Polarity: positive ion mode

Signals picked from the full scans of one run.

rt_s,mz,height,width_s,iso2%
931,571.490,1.2e1,4,-
931,505.465,1.1e1,4,-
931,178.995,1.0e1,6,-
932,565.556,2.7e1,5,-
932,101.011,2.1e1,4,-
932,670.646,1.6e1,7,-
932,113.519,1.2e1,6,-
932,700.682,1.0e1,5,-
932,608.623,4.3e1,12,-
932,565.563,3.2e1,11,-
932,532.485,2.4e1,11,-
932,136.026,1.5e1,4,-
932,483.463,9.9e0,3,-
933,582.611,3.7e1,6,-
933,520.487,3.1e1,4,-
933,638.675,2.9e1,4,-
933,514.539,2.0e1,5,-
933,612.646,1.6e1,4,-
933,385.303,1.6e1,5,-
933,684.652,1.3e1,5,-
933,538.537,4.8e1,15,-
933,632.630,3.7e1,4,-
933,563.539,3.2e1,20,-
933,581.583,2.6e1,2,-
933,600.544,2.6e1,11,-
933,658.645,2.1e1,7,-
933,167.992,1.6e1,5,-
933,639.163,1.1e1,5,-
934,616.585,3.7e1,6,-
934,577.559,3.1e1,3,-
934,676.681,3.0e1,7,-
934,553.555,2.8e1,6,-
934,567.574,2.7e1,7,-
934,549.517,2.2e1,5,-
934,666.669,2.2e1,3,-
934,468.460,1.5e1,4,-
934,618.605,4.2e1,13,-
934,146.984,3.0e1,12,-
934,664.678,2.7e1,9,-
934,674.668,2.7e1,11,-
934,183.973,1.3e1,4,-
934,105.956,1.0e1,5,-
935,223.998,3.9e1,4,-
935,540.559,3.7e1,7,-
935,605.587,2.6e1,6,-
935,113.968,2.5e1,17,-
935,482.474,2.3e1,6,-
935,114.017,2.2e1,8,-
935,357.273,1.8e1,5,-
935,656.612,2.0e1,4,-
936,536.525,4.5e1,6,-
936,574.540,3.4e1,23,-
936,284.918,3.1e1,22,-
936,644.626,2.7e1,8,-
936,480.469,2.3e1,5,-
936,635.641,2.3e1,8,-
936,617.433,2.2e1,4,-
936,647.642,2.0e1,5,-
936,587.537,1.9e1,3,-
936,656.630,1.9e1,5,-
936,542.571,1.9e1,6,-
936,704.724,1.7e1,3,-
936,527.552,1.4e1,5,-
936,599.418,1.3e1,4,-
936,680.621,1.0e1,7,-
936,607.600,2.9e1,7,-
936,623.639,2.6e1,6,-
936,637.659,2.0e1,3,-
936,484.497,2.0e1,5,-
936,507.483,1.4e1,5,-
936,679.695,9.7e0,5,-
937,548.533,4.1e1,4,-
937,648.653,3.3e1,9,-
937,649.666,2.5e1,5,-
937,101.012,2.4e1,22,-
937,506.480,2.3e1,11,-
937,686.669,2.0e1,6,-
937,663.667,1.9e1,7,-
937,625.648,1.9e1,7,-
937,670.621,1.9e1,4,-
937,597.620,1.7e1,3,-
937,458.817,1.1e1,4,-
937,510.516,3.4e1,6,-
937,672.646,2.6e1,6,73
937,692.693,2.5e1,5,-
937,556.587,2.1e1,7,-
937,715.200,1.9e1,3,-
937,700.674,1.9e1,8,-
937,927.255,1.4e1,4,-
938,650.665,4.0e1,16,-
938,565.565,3.0e1,7,-
938,498.501,2.2e1,6,-
938,528.557,2.0e1,6,-
938,584.521,1.5e1,4,-
938,124.969,1.2e1,5,-
938,592.589,4.9e1,19,-
938,537.530,2.9e1,14,-
938,570.509,2.4e1,6,-
938,539.547,2.3e1,4,-
938,103.961,2.0e1,9,-
938,665.686,1.8e1,12,-
938,313.236,1.6e1,3,-
938,100.962,1.5e1,13,-
938,442.447,1.3e1,5,-
939,676.672,2.9e1,8,-
939,873.591,2.6e1,6,-
939,629.584,1.5e1,4,-
939,147.953,1.1e1,5,-
939,105.961,1.0e1,4,-
939,142.992,2.7e1,4,-
939,621.614,2.4e1,8,-
939,468.452,2.0e1,5,-
939,158.964,1.8e1,7,-
939,497.491,1.6e1,5,-
940,407.342,4.3e1,11,-
940,610.627,4.2e1,8,-
940,782.586,3.4e1,4,-
940,602.563,3.4e1,5,-
940,223.992,3.1e1,4,-
940,623.624,2.9e1,4,-
940,575.538,2.5e1,18,-
940,603.570,2.3e1,5,-
940,783.574,1.9e1,10,-
940,286.909,1.5e1,4,-
940,244.892,1.0e1,4,-
940,636.652,5.0e1,7,-
940,385.354,3.7e1,8,-
940,357.264,1.8e1,4,-
940,685.652,1.4e1,4,-
941,632.622,3.9e1,6,-
941,526.540,3.7e1,9,-
941,628.593,2.8e1,11,-
941,704.686,2.1e1,8,-
941,422.315,2.0e1,4,-
941,706.719,2.0e1,7,-
941,598.638,1.9e1,10,-
941,528.541,1.8e1,4,-
941,662.667,3.2e1,15,-
941,555.568,2.7e1,5,-
942,522.512,3.8e1,12,-
942,577.554,3.0e1,5,-
942,635.632,2.8e1,14,-
942,674.670,2.5e1,3,-
942,535.511,2.5e1,6,-
942,241.890,2.1e1,6,-
942,584.624,1.9e1,3,-
942,601.568,1.9e1,5,-
942,547.504,1.9e1,11,-
942,114.016,1.7e1,11,-
942,559.515,1.5e1,4,-
942,720.741,1.3e1,5,-
942,568.580,3.9e1,3,-
942,454.434,1.2e1,5,-
942,110.522,9.1e0,5,-
943,630.598,3.3e1,3,-
943,142.996,2.6e1,3,-
943,549.525,2.4e1,3,-
943,611.643,2.4e1,4,-
943,509.489,1.5e1,5,-
943,783.586,2.4e1,5,-
943,556.574,2.4e1,10,-
943,182.196,1.9e1,2,-
943,492.464,1.6e1,7,-
943,612.549,1.5e1,3,-
943,217.112,1.2e1,4,-
943,244.887,1.2e1,5,-
944,634.633,4.6e1,20,-
944,539.535,3.1e1,3,-
944,508.496,2.6e1,3,-
944,933.650,1.6e1,5,-
944,677.673,1.6e1,6,-
944,243.891,5.0e1,25,-
944,618.611,4.4e1,6,-
944,510.509,4.4e1,11,-
944,782.571,4.3e1,10,-
944,560.524,4.1e1,14,-
944,652.653,3.4e1,5,-
944,637.647,2.8e1,6,-
944,633.629,2.4e1,5,-
944,165.993,2.2e1,4,-
944,690.695,2.1e1,5,-
944,684.650,2.0e1,12,-
944,514.540,1.6e1,5,-
944,124.967,1.2e1,5,-
944,680.600,1.1e1,5,-
945,610.642,3.9e1,5,-
945,498.512,3.1e1,5,-
945,639.677,2.1e1,8,-
945,429.323,1.4e1,4,-
945,145.961,3.9e1,11,-
945,658.630,2.7e1,8,-
945,146.982,2.4e1,9,-
945,532.500,2.2e1,4,-
945,674.676,2.1e1,3,-
945,558.507,2.0e1,4,-
945,714.489,1.2e1,5,-
945,228.199,1.1e1,4,-
946,596.617,3.7e1,4,-
946,577.556,3.2e1,9,-
946,873.577,2.9e1,7,-
946,146.988,2.5e1,7,-
946,165.999,2.0e1,4,-
946,511.513,2.0e1,12,-
946,513.529,2.0e1,4,-
946,682.633,1.5e1,5,-
946,646.629,3.5e1,7,-
946,574.534,3.3e1,4,-
946,938.594,3.3e1,6,-
946,534.516,2.8e1,4,-
946,521.491,1.8e1,3,-
946,140.966,1.8e1,20,-
947,563.540,3.5e1,7,-
947,496.488,3.4e1,15,-
947,525.523,2.8e1,6,-
947,688.683,2.7e1,9,-
947,714.697,2.2e1,7,64
947,706.737,1.9e1,3,-
947,670.618,1.8e1,3,-
947,105.959,1.4e1,4,-
947,632.611,4.4e1,7,-
947,574.550,3.5e1,8,-
947,664.670,3.4e1,4,-
947,589.556,2.6e1,3,-
947,694.753,1.5e1,6,-
947,712.675,1.4e1,3,-
947,726.693,1.1e1,3,-
948,608.624,5.0e1,7,-
948,591.566,4.2e1,9,-
948,678.693,3.1e1,5,-
948,393.227,1.8e1,4,-
948,138.979,1.5e1,4,-
948,149.025,1.3e1,4,-
948,170.101,1.2e1,3,-
948,616.590,4.5e1,6,-
948,664.681,3.4e1,11,-
948,672.654,2.8e1,6,-
948,561.519,2.5e1,5,-
948,702.692,2.4e1,9,-
948,700.675,2.2e1,6,-
948,570.606,1.8e1,6,-
948,526.432,1.4e1,5,-
948,415.303,1.3e1,3,-
949,610.622,4.2e1,4,-
949,658.640,3.2e1,3,-
949,646.641,2.9e1,6,-
949,145.959,2.8e1,4,-
949,532.489,2.7e1,6,-
949,559.505,2.3e1,4,-
949,385.302,2.3e1,11,-
949,484.489,2.2e1,6,-
949,528.550,2.1e1,4,-
949,654.593,1.6e1,4,-
949,223.995,3.7e1,18,-
949,567.579,3.2e1,7,-
949,384.360,3.1e1,4,-
949,586.531,2.8e1,8,-
949,357.269,2.1e1,7,-
949,468.460,2.0e1,5,-
949,715.207,1.7e1,8,-
949,393.217,1.6e1,4,-
949,729.704,1.5e1,5,-
949,452.395,1.4e1,5,-
950,602.569,4.9e1,27,-
950,630.612,4.1e1,6,-
950,782.583,4.0e1,10,-
950,633.617,2.7e1,7,-
950,653.686,1.9e1,2,-
950,927.243,1.9e1,4,-
950,557.594,1.4e1,6,-
950,636.642,5.0e1,10,-
950,581.586,3.7e1,6,-
950,520.490,3.0e1,4,-
950,688.668,2.4e1,11,-
950,639.677,1.7e1,4,-
951,666.686,3.7e1,5,-
951,609.625,3.3e1,13,-
951,600.557,3.0e1,4,-
951,551.532,3.0e1,3,-
951,575.539,2.9e1,11,-
951,569.588,2.7e1,6,-
951,142.997,2.5e1,13,-
951,640.690,1.9e1,5,-
951,117.966,1.4e1,9,-
951,674.448,1.4e1,4,-
951,650.669,4.7e1,8,-
951,644.609,3.2e1,6,-
951,546.513,3.1e1,14,-
951,563.552,2.8e1,6,-
951,527.531,2.0e1,6,-
952,676.668,4.2e1,9,-
952,674.658,3.2e1,8,-
952,384.354,2.8e1,3,-
952,688.677,2.4e1,4,-
952,700.688,2.3e1,3,-
952,112.090,1.7e1,15,-
952,655.608,1.3e1,3,-
952,217.112,1.1e1,9,-
952,141.987,4.7e1,3,-
952,636.653,4.0e1,6,-
952,509.488,2.0e1,10,-
952,441.328,1.7e1,7,-
952,499.513,1.6e1,8,-
952,513.526,1.4e1,2,-
952,712.669,1.4e1,6,-
952,453.789,1.2e1,3,-
953,622.634,5.1e1,9,-
953,568.585,5.0e1,4,-
953,634.620,4.4e1,6,-
953,624.641,4.2e1,11,-
953,574.541,3.5e1,5,-
953,658.627,3.3e1,3,-
953,572.514,2.9e1,8,-
953,702.530,1.4e1,4,-
953,371.281,9.3e0,4,-
953,616.583,4.9e1,19,-
953,579.572,4.0e1,12,-
953,605.588,3.4e1,19,-
953,498.508,2.5e1,3,-
953,651.678,2.2e1,4,-
953,611.641,2.1e1,7,-
953,677.685,1.9e1,4,-
954,589.561,3.0e1,5,-
954,245.888,2.0e1,7,-
954,663.477,1.9e1,9,-
954,101.509,1.9e1,9,-
954,547.519,1.6e1,4,-
954,429.316,1.4e1,3,-
954,517.452,1.3e1,6,-
954,526.543,3.7e1,8,-
954,482.474,1.8e1,6,-
954,102.094,1.7e1,5,-
954,726.703,1.3e1,3,-
955,548.523,4.6e1,4,-
955,595.597,3.6e1,6,-
955,110.020,3.6e1,12,-
955,500.521,1.7e1,5,-
955,683.639,1.5e1,4,-
955,415.299,1.4e1,3,-
955,440.374,1.1e1,3,-
955,224.992,1.1e1,4,-
955,565.559,3.9e1,15,-
955,407.340,2.2e1,3,-
955,484.506,1.9e1,9,-
956,512.518,3.3e1,6,-
956,141.991,3.2e1,8,-
956,678.699,2.7e1,6,-
956,927.267,1.9e1,4,-
956,535.516,1.8e1,5,-
956,445.315,1.5e1,3,-
956,562.540,4.9e1,10,-
956,664.677,4.1e1,4,-
956,186.982,3.2e1,7,-
956,647.635,2.7e1,8,-
956,783.597,1.6e1,4,-
956,667.689,1.6e1,6,-
957,520.497,3.8e1,8,-
957,522.513,3.3e1,8,-
957,591.574,3.1e1,4,-
957,600.550,3.0e1,4,-
957,182.195,3.0e1,9,-
957,555.572,2.7e1,4,-
957,708.734,1.9e1,4,-
957,115.965,1.8e1,5,-
957,710.681,1.5e1,3,-
957,622.628,4.2e1,3,-
957,636.653,4.0e1,3,-
957,510.517,3.4e1,8,-
957,539.534,3.3e1,6,-
957,619.608,2.8e1,3,-
957,401.293,2.1e1,5,-
957,523.363,1.8e1,4,-
958,605.595,3.7e1,3,-
958,103.959,2.4e1,22,-
958,528.563,1.8e1,4,-
958,581.590,3.9e1,7,-
958,652.678,3.7e1,6,-
958,690.702,3.3e1,11,-
958,658.633,3.2e1,5,-
958,285.301,3.0e1,4,-
958,666.681,2.9e1,5,-
958,603.578,2.8e1,2,-
958,525.527,2.4e1,4,-
958,544.491,1.9e1,7,-
958,629.593,1.9e1,6,-
958,158.968,1.3e1,7,-
959,632.622,4.9e1,13,-
959,563.540,3.6e1,9,-
959,561.533,3.0e1,6,-
959,642.611,2.8e1,4,-
959,756.559,2.6e1,8,-
959,586.547,2.6e1,3,-
959,718.725,2.2e1,4,-
959,413.268,1.9e1,4,-
959,513.522,1.7e1,6,-
959,165.997,1.6e1,6,-
959,607.595,4.7e1,8,-
959,605.584,3.1e1,7,-
959,660.662,2.8e1,6,-
959,692.715,2.2e1,3,-
959,170.099,9.1e0,4,-
